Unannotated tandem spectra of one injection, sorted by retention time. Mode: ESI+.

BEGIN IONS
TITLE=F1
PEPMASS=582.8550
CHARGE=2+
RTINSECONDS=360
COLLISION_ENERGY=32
395.2311 100
395.7331 21
414.2006 8
302.1823 5
228.1566 3
216.8605 2
END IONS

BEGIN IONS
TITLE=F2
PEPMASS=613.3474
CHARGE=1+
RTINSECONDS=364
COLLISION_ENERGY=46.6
125.0145 100
238.0959 87
179.0615 82
207.0551 75
220.0870 45
152.0239 30
189.0466 25
163.0302 21
372.1686 12
376.2580 12
136.9199 11
153.0672 11
209.1238 10
566.2134 9
144.0940 8
412.7366 8
314.1699 6
150.9974 5
205.0438 4
256.2083 4
282.7794 4
292.2035 3
END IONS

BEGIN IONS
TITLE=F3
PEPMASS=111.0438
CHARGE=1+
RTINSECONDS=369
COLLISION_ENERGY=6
111.0438 100
111.0807 2
111.0218 2
END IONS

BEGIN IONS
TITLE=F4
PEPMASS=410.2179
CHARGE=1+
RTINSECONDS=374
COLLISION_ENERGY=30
377.2604 100
410.2169 61
376.2550 51
326.1599 30
292.1992 27
302.1822 20
293.1818 18
378.2615 18
336.1448 17
243.0880 16
293.1948 15
242.1043 13
209.1245 12
275.1725 10
328.1510 8
358.2448 7
303.1859 7
244.0879 7
157.0990 7
327.1447 7
337.1444 6
299.0968 6
END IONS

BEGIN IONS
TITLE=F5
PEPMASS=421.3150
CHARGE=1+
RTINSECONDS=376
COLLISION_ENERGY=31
376.2575 100
377.2601 31
302.1839 20
292.2025 9
293.1835 8
209.1272 4
294.1849 3
303.1850 3
219.1107 2
257.1620 2
126.0539 2
END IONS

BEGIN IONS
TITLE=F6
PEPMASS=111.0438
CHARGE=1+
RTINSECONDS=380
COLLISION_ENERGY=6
111.0432 100
110.1030 3
111.0822 2
111.1200 1
END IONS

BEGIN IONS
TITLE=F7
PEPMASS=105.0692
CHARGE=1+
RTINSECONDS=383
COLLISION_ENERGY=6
105.0688 100
103.0533 12
END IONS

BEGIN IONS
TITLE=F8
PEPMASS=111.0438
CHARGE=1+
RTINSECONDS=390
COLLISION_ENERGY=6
111.0437 100
111.0783 3
END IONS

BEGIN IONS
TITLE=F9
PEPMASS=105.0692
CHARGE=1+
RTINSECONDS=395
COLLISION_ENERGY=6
105.0692 100
103.0539 10
END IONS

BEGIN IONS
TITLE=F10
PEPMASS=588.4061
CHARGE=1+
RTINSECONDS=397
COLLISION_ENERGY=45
588.4049 100
247.0824 4
124.1174 3
146.0614 2
170.1324 2
271.1097 2
151.0718 2
101.0024 2
343.1553 2
207.0966 2
508.1425 2
570.3984 2
114.0178 2
412.1619 1
442.2555 1
513.1595 1
197.9548 1
133.0840 1
305.1849 1
249.1164 1
END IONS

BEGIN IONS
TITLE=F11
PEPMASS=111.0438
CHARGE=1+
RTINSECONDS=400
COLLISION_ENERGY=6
111.0439 100
111.0990 2
110.7578 1
110.9375 1
END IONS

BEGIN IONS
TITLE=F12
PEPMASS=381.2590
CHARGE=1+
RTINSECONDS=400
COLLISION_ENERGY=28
171.0616 100
381.2588 61
173.0758 16
129.0500 5
131.0301 3
163.1380 3
181.0739 3
109.0638 3
164.0508 3
219.1311 3
172.0640 3
165.0977 3
216.1323 3
100.0741 2
159.1149 2
END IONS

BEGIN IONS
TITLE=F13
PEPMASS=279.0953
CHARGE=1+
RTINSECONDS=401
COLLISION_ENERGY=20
149.0219 100
201.0449 79
279.0915 53
195.0792 30
223.0737 29
167.0847 25
179.0842 9
177.0696 8
178.0758 7
205.0614 5
202.0474 5
150.0249 5
121.0272 4
105.0322 3
109.1001 3
145.0992 3
171.1153 3
115.0508 3
166.0787 3
129.0690 3
152.0598 3
150.0447 2
END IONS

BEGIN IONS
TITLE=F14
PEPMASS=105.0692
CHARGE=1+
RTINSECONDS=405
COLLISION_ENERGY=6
105.0692 100
103.0542 6
END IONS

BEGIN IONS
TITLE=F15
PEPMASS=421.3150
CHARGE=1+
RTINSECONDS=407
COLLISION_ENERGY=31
376.2570 100
377.2590 34
302.1849 23
293.1860 9
275.1737 7
292.1992 5
135.1146 4
303.1869 3
274.1903 3
294.1850 3
175.0097 3
209.1237 3
217.0484 2
END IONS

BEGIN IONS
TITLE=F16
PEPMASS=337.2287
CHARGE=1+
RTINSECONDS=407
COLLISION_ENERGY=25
337.2323 100
127.0357 17
187.0821 6
297.1120 6
195.1328 5
231.0961 4
163.0809 4
129.0497 4
233.1867 4
160.1136 3
202.0971 3
203.0537 3
250.1303 3
269.1843 3
239.1439 3
208.1170 3
133.0636 3
121.0663 2
319.2023 2
196.0894 2
206.1472 2
113.0567 1
END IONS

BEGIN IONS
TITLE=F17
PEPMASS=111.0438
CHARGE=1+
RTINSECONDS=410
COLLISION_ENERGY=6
111.0434 100
111.0798 4
END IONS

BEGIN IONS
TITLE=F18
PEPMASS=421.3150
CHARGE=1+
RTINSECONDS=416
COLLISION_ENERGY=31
376.2565 100
377.2606 33
302.1840 16
293.1825 12
292.1987 11
209.1275 11
275.1721 6
135.1129 5
218.1274 3
303.1928 3
358.2449 3
104.1067 3
109.1004 2
219.1079 2
201.1588 2
261.0398 2
END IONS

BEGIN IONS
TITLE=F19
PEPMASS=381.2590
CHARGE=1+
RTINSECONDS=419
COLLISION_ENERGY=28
171.0611 100
381.2596 79
173.0765 32
172.0643 7
129.0457 5
127.0368 3
292.2154 2
END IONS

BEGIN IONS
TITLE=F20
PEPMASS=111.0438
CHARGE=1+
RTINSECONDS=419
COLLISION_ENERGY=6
111.0437 100
111.0806 2
END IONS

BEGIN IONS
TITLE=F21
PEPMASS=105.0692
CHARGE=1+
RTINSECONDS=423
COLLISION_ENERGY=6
105.0693 100
103.0529 6
END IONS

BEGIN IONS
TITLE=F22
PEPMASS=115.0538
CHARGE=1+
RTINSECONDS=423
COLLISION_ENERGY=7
115.0533 100
114.0887 1
113.9620 1
115.1473 1
END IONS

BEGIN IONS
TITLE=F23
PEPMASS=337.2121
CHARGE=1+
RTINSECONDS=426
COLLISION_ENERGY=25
109.1004 100
119.0477 95
337.2074 85
148.1185 60
177.0771 59
189.1259 51
122.0723 45
212.1508 40
184.1118 37
173.0974 35
119.0859 30
319.2254 22
193.1195 15
122.0993 8
END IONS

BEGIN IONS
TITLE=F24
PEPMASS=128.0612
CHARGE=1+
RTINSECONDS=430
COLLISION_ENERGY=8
128.0613 100
126.0460 3
102.0476 3
100.0738 1
115.0502 1
END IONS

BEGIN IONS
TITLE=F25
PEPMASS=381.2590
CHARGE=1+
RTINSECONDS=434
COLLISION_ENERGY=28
381.2588 100
171.0612 82
173.0763 30
145.1002 9
319.2214 9
275.2000 8
253.0691 7
106.0730 7
303.1084 6
129.0493 6
217.0484 6
252.1496 3
287.1501 3
322.2412 3
363.2469 3
103.0178 3
281.1712 2
318.2417 2
255.1576 2
END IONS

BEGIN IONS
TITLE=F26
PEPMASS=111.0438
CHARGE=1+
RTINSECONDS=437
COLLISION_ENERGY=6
111.0440 100
111.0802 5
END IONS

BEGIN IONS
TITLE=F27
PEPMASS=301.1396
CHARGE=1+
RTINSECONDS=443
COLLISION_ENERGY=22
301.1362 100
257.1748 77
282.2292 75
160.1143 63
159.1149 39
222.9160 30
158.1017 28
162.1339 26
226.1038 18
215.0672 18
133.1040 17
135.1150 16
171.1166 13
158.1148 6
END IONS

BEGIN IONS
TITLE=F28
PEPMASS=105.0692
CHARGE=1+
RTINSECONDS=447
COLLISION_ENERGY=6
105.0691 100
103.0535 13
END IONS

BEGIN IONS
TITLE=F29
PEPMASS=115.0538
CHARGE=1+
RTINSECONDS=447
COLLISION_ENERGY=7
115.0539 100
114.0911 7
115.1137 1
115.0839 1
END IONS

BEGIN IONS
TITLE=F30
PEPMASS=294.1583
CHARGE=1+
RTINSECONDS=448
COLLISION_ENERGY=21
170.0955 100
184.1097 73
294.1565 71
149.0223 55
212.1046 43
160.1316 34
171.0998 10
223.1449 8
161.1349 6
182.0951 6
121.0283 6
185.1124 6
213.1099 5
173.1303 5
247.2031 5
150.0242 5
185.1300 5
169.0860 5
135.1167 4
143.0842 4
221.0539 4
171.0660 4
END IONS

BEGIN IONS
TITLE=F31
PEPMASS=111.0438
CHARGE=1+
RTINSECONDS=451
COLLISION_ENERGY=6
111.0434 100
111.0802 4
111.1169 1
END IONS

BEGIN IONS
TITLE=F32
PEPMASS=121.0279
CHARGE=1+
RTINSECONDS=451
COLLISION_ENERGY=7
121.0277 100
121.0626 3
120.9599 2
120.0874 2
121.0998 1
END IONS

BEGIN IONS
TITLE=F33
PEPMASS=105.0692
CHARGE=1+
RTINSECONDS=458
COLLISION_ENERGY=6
105.0685 100
103.0530 6
END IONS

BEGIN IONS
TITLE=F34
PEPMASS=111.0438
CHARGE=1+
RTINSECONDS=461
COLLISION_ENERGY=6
111.0436 100
111.0818 2
END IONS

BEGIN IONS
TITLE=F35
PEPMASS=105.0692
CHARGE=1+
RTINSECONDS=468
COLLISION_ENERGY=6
105.0692 100
103.0533 13
END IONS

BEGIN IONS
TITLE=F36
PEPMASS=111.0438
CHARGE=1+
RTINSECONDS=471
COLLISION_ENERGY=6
111.0439 100
111.0788 4
END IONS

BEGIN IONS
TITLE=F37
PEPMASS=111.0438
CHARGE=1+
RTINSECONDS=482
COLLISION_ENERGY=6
111.0434 100
111.0771 2
END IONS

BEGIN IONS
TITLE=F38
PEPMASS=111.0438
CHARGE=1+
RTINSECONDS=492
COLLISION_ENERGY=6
111.0437 100
111.0732 1
111.1356 1
END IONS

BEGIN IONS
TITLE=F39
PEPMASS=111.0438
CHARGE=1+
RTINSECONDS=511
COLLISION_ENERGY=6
111.0434 100
111.0786 6
110.0917 2
110.0666 1
END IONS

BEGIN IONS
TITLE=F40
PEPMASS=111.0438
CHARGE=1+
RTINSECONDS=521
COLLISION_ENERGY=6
111.0437 100
111.0810 2
110.0606 1
END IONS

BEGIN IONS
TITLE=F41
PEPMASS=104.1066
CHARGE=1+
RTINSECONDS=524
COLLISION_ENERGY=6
104.1062 100
104.0556 14
END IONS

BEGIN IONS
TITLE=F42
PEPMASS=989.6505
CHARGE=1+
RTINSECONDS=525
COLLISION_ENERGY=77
104.1071 100
184.0744 75
173.0751 48
455.1862 27
202.1021 25
225.0314 16
124.9986 11
359.1164 6
END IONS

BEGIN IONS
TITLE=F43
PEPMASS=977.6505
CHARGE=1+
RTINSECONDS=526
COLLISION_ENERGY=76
184.0719 100
104.1063 44
124.9991 31
125.0179 8
185.0739 7
480.3351 7
109.1001 3
105.1104 3
258.1127 2
END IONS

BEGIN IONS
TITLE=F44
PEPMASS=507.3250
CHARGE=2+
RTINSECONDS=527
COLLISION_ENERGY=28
507.3252 100
104.1062 34
184.0739 26
195.0586 11
124.9983 8
202.5376 6
146.9771 5
505.3420 5
462.2812 4
176.9768 4
155.0643 4
182.9881 4
171.0614 4
239.2352 4
381.1841 4
147.9828 3
203.1133 3
419.2503 3
285.2154 3
106.0727 3
505.3043 3
478.3218 3
END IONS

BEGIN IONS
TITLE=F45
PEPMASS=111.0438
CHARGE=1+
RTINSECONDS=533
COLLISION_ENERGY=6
111.0434 100
111.0782 6
110.0698 1
111.1393 1
END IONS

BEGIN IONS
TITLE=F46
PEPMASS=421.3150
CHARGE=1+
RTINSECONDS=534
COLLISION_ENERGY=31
376.2552 100
377.2591 33
302.1836 23
209.1269 17
293.1824 13
292.1991 13
303.1877 12
135.1133 8
163.0130 5
121.1003 5
110.1027 5
303.2100 5
109.1013 5
203.0835 4
359.2562 4
218.1252 4
171.1375 4
187.1456 4
147.0776 4
308.0029 4
131.0827 4
149.1335 4
END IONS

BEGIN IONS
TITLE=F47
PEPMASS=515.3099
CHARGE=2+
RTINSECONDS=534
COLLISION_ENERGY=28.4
104.1061 100
184.0716 17
478.3241 14
162.9452 8
240.0982 6
478.2531 6
313.2702 6
236.9836 5
316.9483 5
210.5257 4
125.1311 4
105.1103 4
431.1846 4
151.0583 4
534.2772 4
359.1765 4
203.0438 4
295.1877 3
121.0645 3
125.0961 3
286.9469 3
121.1008 2
END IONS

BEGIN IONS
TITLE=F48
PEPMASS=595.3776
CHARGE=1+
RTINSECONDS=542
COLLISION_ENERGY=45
595.3763 100
104.1065 17
509.2656 11
112.0489 9
243.1184 9
155.0667 7
186.0825 5
170.0870 5
166.0598 4
142.0577 4
510.2704 3
259.1101 3
523.2799 3
149.0185 3
166.0830 3
107.0473 3
227.1222 3
184.1039 3
156.0724 3
184.0708 2
492.1377 2
386.2062 2
END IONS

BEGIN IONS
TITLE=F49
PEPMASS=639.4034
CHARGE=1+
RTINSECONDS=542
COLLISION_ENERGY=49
639.4016 100
553.2941 15
184.0744 14
111.0405 13
375.1916 6
199.0927 5
112.0506 5
513.2505 4
171.0604 4
214.1246 4
104.1083 4
243.1175 4
140.0798 4
156.0730 3
126.0647 3
122.0648 3
308.0265 3
141.0504 3
139.0718 2
489.3175 2
215.0868 2
118.0703 2
END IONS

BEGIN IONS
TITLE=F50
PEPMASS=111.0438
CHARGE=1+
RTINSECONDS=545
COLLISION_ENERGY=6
111.0433 100
110.0584 3
111.0777 3
111.2787 1
END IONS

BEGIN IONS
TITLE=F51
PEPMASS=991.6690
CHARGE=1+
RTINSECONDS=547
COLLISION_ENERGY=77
184.0708 100
END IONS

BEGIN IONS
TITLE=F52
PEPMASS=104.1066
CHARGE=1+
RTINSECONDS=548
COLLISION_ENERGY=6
104.1065 100
103.0602 8
END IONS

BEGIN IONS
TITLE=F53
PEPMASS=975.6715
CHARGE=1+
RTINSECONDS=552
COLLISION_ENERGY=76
418.2016 100
186.0749 82
459.2455 79
269.1386 66
972.6804 53
731.1523 39
436.9325 39
577.1465 28
636.1970 23
END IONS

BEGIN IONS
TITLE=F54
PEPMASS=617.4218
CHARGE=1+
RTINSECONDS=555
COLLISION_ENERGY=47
121.0625 100
133.0846 75
205.0946 53
228.2002 52
107.0474 50
102.0873 48
135.0785 47
299.1406 43
184.0710 41
119.0477 40
104.1059 40
599.0962 38
105.1032 37
147.0775 34
107.0868 31
132.0934 30
119.0891 27
105.0711 26
256.2702 24
166.0866 24
322.8275 21
227.1250 13
END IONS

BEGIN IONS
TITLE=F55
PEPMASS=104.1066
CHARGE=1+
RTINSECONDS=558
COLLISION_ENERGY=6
104.1070 100
103.0561 16
104.0600 12
END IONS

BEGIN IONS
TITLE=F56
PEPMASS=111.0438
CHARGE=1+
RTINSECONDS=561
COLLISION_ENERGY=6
111.0438 100
111.0805 3
110.9477 2
111.0991 1
END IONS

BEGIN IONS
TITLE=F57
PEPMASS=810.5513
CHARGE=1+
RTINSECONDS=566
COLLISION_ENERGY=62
104.1059 100
247.2038 70
107.0473 68
146.9803 68
445.2701 58
288.2108 54
459.2393 52
341.3010 37
121.0625 36
102.0903 31
149.0948 30
461.2536 27
124.9986 23
269.0295 21
321.2090 18
479.2361 17
289.2224 16
492.3192 10
END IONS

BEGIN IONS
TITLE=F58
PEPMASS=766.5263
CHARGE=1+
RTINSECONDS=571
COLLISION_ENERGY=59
111.0449 100
119.0836 68
504.1713 66
173.1300 65
184.0708 62
124.9964 48
170.0894 47
247.1963 43
336.8825 34
161.0957 31
131.0668 31
147.0771 30
209.1591 29
121.0592 28
177.1118 25
260.9190 21
221.1517 18
703.1185 18
163.0738 14
226.1306 11
133.1000 11
389.1067 9
END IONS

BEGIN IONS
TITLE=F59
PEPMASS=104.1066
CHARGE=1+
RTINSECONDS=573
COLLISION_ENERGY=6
104.1061 100
103.0567 15
END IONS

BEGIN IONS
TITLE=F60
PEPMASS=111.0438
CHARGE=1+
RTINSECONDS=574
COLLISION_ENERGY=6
111.0436 100
111.0811 4
END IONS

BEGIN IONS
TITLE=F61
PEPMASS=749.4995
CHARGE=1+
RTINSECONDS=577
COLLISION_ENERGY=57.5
213.1070 100
184.0721 79
147.0830 62
133.0841 61
177.1067 55
284.2924 49
228.1987 47
209.1102 45
104.1044 42
162.0502 32
131.0708 30
562.3170 29
135.0769 27
203.2036 21
125.0645 17
436.3425 16
412.9630 15
705.3092 15
648.4389 12
547.2006 9
END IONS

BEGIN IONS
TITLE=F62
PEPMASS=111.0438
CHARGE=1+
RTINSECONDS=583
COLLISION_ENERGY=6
111.0433 100
111.0783 9
END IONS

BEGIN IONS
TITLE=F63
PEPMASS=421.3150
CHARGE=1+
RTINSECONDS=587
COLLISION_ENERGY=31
376.2554 100
377.2590 28
292.2002 16
302.1832 16
293.1859 16
209.1278 11
275.1712 8
121.0982 6
177.1616 6
107.0844 5
303.1944 5
149.0216 5
162.1109 4
173.1310 4
121.0625 4
119.0516 4
153.1154 4
139.1088 4
262.1626 3
359.2487 3
137.0952 3
108.0872 3
END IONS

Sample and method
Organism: Homo sapiens
MS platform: Agilent 6550 QTOF
This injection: clinical group: unexplained infertility; material: follicular fluid; method: RPLC positive mode; fertility status: UI; sample source: Follicular fluid
Dataset: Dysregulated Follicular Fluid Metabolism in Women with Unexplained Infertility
